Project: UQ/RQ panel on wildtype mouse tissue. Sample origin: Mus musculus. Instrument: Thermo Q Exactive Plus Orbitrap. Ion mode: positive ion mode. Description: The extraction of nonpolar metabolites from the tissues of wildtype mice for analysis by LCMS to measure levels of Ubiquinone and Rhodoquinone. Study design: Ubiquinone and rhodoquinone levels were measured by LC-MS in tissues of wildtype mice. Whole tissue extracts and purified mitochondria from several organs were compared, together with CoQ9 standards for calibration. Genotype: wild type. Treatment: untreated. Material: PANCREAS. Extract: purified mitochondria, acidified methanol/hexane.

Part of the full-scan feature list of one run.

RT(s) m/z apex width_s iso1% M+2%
356 750.525 2.4e4 12 - -
357 611.616 3.4e4 6 - -
357 780.656 2.3e4 4 - -
357 781.658 2.2e4 4 - -
357 645.499 2.1e4 37 - -
357 922.758 3.3e4 13 - -
357 797.641 2.2e4 4 - -
360 902.714 3.1e4 4 - -
360 844.747 2.9e4 7 59 -
360 794.639 7.3e4 6 71 -
360 901.731 4.8e4 9 - -
360 785.588 2.7e4 47 - -
361 924.800 2.5e4 4 - -
362 811.581 3.0e4 4 - -
363 779.151 5.2e4 6 70 57
363 875.696 3.0e4 10 - -
363 921.723 2.4e4 19 - -
364 792.576 3.1e4 33 - -
364 832.652 2.7e4 15 - -
364 836.578 2.7e4 57 - -
364 891.660 2.6e4 10 - -
364 793.592 2.5e4 6 - -
365 817.458 4.4e4 87 - -
365 892.670 2.8e4 11 - -
365 764.220 2.6e4 7 - -
365 713.444 2.5e4 86 - -
365 750.512 2.2e4 7 - -
365 610.624 7.9e4 36 45 -
365 661.505 2.4e4 59 - -
365 854.586 2.1e4 41 - -
367 748.541 2.5e4 4 - -
368 752.636 3.9e4 5 70 -
368 669.425 3.3e4 37 - -
368 687.387 2.7e4 29 - -
368 922.778 2.4e4 3 - -
368 605.414 2.1e4 26 - -
369 937.731 5.3e4 7 64 23
369 796.674 2.1e4 12 - -
373 835.572 2.6e4 30 - -
373 883.723 2.5e4 8 58 -
373 879.592 2.4e4 9 - -
374 832.661 2.3e4 6 - -
376 908.760 2.5e4 8 74 -
380 876.663 3.9e4 12 66 -
380 811.579 2.8e4 13 - -
381 923.788 2.5e4 8 - -
381 924.789 2.8e4 10 66 -
381 750.523 2.2e4 12 - -
381 879.590 2.1e4 4 - -
382 810.579 5.6e4 17 - -
382 611.630 2.9e4 9 - -
382 924.800 2.8e4 11 57 -
382 713.450 2.7e4 4 - -
383 686.407 4.5e4 3 - -
383 896.766 2.8e4 6 88 -
383 686.543 2.8e4 57 - -
385 771.640 4.3e4 10 - -
385 734.743 4.1e4 7 50 19
385 926.816 2.5e4 5 68 -
385 739.704 2.1e4 10 50 -
386 903.737 7.3e4 7 - -
386 919.711 6.2e4 8 75 50
386 714.591 4.4e4 9 - -
386 772.644 2.5e4 9 - -
386 926.829 2.2e4 6 78 -
387 846.760 6.8e4 9 58 -
387 877.727 6.2e4 7 59 -
387 867.674 2.7e4 14 - -
387 897.743 2.2e4 4 - -
387 819.795 2.1e4 9 - -
388 893.694 6.7e4 10 59 -
388 868.692 2.1e4 9 - -
388 851.716 3.0e4 7 61 -
389 820.753 3.3e4 4 - -
389 715.598 2.5e4 8 - -
390 825.698 2.5e4 7 60 -
391 790.620 2.6e4 10 - -
391 742.623 4.3e4 13 - -
391 820.741 4.2e4 4 62 -
391 792.572 2.6e4 9 - -
391 841.679 2.3e4 5 - -
391 767.533 2.2e4 60 - -
392 794.740 2.3e4 6 - -
393 612.552 7.0e4 6 43 -
393 636.595 4.0e4 7 - -
393 743.629 2.2e4 10 - -
396 810.706 6.9e4 14 62 -
396 804.608 2.1e4 92 - -
396 692.616 4.3e4 24 - -
397 626.575 4.3e4 20 - -
398 811.707 4.1e4 22 - -
398 835.575 2.2e4 17 - -
399 667.609 5.5e4 17 - -
399 686.407 4.7e4 20 - -
399 642.604 4.6e4 22 24 20
399 890.643 2.2e4 46 - -
399 662.609 2.3e4 37 - -
400 636.587 6.3e4 14 - -
400 645.504 2.1e4 14 - -
401 608.602 3.5e4 12 - -
